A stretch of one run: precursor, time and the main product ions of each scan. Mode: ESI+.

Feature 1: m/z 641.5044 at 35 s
peaks = [
    (132.9631, 14),
    (149.0027, 14),
    (177.9029, 14),
    (186.9641, 15),
    (199.1500, 12),
    (215.0558, 16),
    (224.9256, 19),
    (232.9212, 12),
    (285.9438, 12),
    (312.0014, 13),
    (334.9472, 14),
    (373.9709, 13),
    (435.9792, 16),
    (462.5243, 17),
    (478.9717, 12),
    (518.0430, 13),
    (602.0195, 77),
    (641.4979, 100)
]

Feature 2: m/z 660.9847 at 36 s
peaks = [
    (213.9053, 59),
    (248.0403, 50),
    (254.9890, 41),
    (309.9883, 95),
    (311.9543, 95),
    (346.9732, 45),
    (371.9621, 75),
    (405.8040, 43),
    (432.7372, 52),
    (450.7831, 86),
    (558.8095, 55),
    (573.0040, 52),
    (614.6335, 41),
    (616.5494, 41),
    (622.0276, 80),
    (625.9406, 41),
    (641.4999, 57),
    (660.9936, 100)
]

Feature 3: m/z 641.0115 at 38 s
peaks = [
    (81.0446, 19),
    (145.1285, 29),
    (225.9349, 24),
    (286.9408, 24),
    (337.0224, 16),
    (388.8459, 21),
    (394.0103, 20),
    (398.9601, 17),
    (443.0884, 18),
    (518.8937, 20),
    (542.0090, 31),
    (553.7706, 31),
    (572.7083, 19),
    (602.0282, 100),
    (603.0330, 18),
    (607.8221, 29),
    (619.9794, 20),
    (630.9894, 22)
]

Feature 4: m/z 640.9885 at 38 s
peaks = [
    (142.9448, 19),
    (229.9257, 22),
    (232.9805, 16),
    (288.9906, 14),
    (316.9333, 15),
    (393.9680, 15),
    (418.9364, 23),
    (425.0119, 15),
    (454.0179, 15),
    (478.9955, 22),
    (518.0079, 13),
    (538.0052, 17),
    (540.0004, 15),
    (575.5048, 18),
    (582.0182, 14),
    (601.9555, 20),
    (602.0237, 100),
    (637.9800, 17)
]

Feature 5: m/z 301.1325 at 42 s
peaks = [
    (89.0597, 67),
    (115.0755, 64),
    (163.1461, 85),
    (196.8748, 56),
    (239.1358, 41),
    (245.0777, 95),
    (283.1762, 100),
    (284.1845, 97),
    (285.0578, 51),
    (296.8502, 74),
    (299.1076, 92)
]

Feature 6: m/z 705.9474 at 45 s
peaks = [
    (84.0814, 14),
    (203.7961, 17),
    (227.9874, 14),
    (271.9320, 12),
    (292.9038, 16),
    (351.9666, 16),
    (397.8614, 14),
    (455.9835, 15),
    (478.6796, 13),
    (491.1438, 11),
    (522.8806, 18),
    (553.9470, 12),
    (602.0208, 62),
    (623.0449, 16),
    (641.0020, 32),
    (644.0109, 100),
    (645.0129, 35),
    (661.5366, 13)
]

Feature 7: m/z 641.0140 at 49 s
peaks = [
    (204.9762, 33),
    (229.9551, 25),
    (252.9289, 28),
    (331.9014, 28),
    (332.9333, 25),
    (333.9519, 35),
    (363.9376, 34),
    (368.7642, 33),
    (457.9750, 31),
    (479.9788, 31),
    (518.0159, 43),
    (519.9982, 30),
    (549.5515, 28),
    (565.8948, 25),
    (601.8970, 25),
    (602.0153, 100),
    (620.9758, 29),
    (637.9666, 29)
]

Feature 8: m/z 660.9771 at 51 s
peaks = [
    (203.0581, 43),
    (229.9457, 41),
    (267.9345, 38),
    (269.9384, 40),
    (352.8242, 41),
    (355.2051, 62),
    (378.8233, 36),
    (393.9665, 36),
    (402.0091, 57),
    (443.9753, 34),
    (447.7090, 33),
    (535.0953, 34),
    (540.0020, 36),
    (550.8185, 36),
    (613.1021, 38),
    (622.0245, 38),
    (625.0396, 50),
    (641.0139, 100)
]

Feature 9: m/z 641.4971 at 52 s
peaks = [
    (168.0108, 29),
    (204.9708, 22),
    (225.9678, 16),
    (269.9419, 22),
    (341.1443, 19),
    (375.9617, 16),
    (378.9542, 19),
    (470.8858, 21),
    (480.0061, 27),
    (531.0139, 18),
    (539.9957, 22),
    (562.0117, 16),
    (582.0156, 33),
    (602.0203, 100),
    (603.0093, 27),
    (619.9744, 22),
    (623.9573, 19),
    (639.9899, 17)
]

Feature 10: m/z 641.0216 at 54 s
peaks = [
    (164.9546, 43),
    (186.9633, 49),
    (204.9590, 67),
    (261.9043, 80),
    (314.9525, 45),
    (330.0035, 100),
    (387.9212, 49),
    (392.9649, 47),
    (415.9849, 49),
    (472.8962, 49),
    (508.7354, 59),
    (518.0009, 49),
    (522.0217, 43),
    (536.9268, 49),
    (540.0046, 49),
    (602.0236, 94),
    (603.0372, 57),
    (622.0305, 59)
]

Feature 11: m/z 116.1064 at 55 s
peaks = [
    (105.9072, 5),
    (116.1065, 100)
]

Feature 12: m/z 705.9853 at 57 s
peaks = [
    (84.9568, 7),
    (371.9771, 6),
    (449.1031, 7),
    (466.1589, 7),
    (478.6750, 6),
    (521.9847, 5),
    (542.0078, 7),
    (581.3350, 5),
    (602.0198, 18),
    (603.0130, 9),
    (622.0160, 5),
    (638.9784, 8),
    (644.0096, 61),
    (645.0110, 18),
    (646.0342, 8),
    (680.9646, 6),
    (704.1924, 8),
    (705.9852, 100)
]

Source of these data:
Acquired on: maXis
Study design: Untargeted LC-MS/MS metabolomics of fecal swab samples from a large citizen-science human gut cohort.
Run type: blank
Project: AmericanGut3K dataset
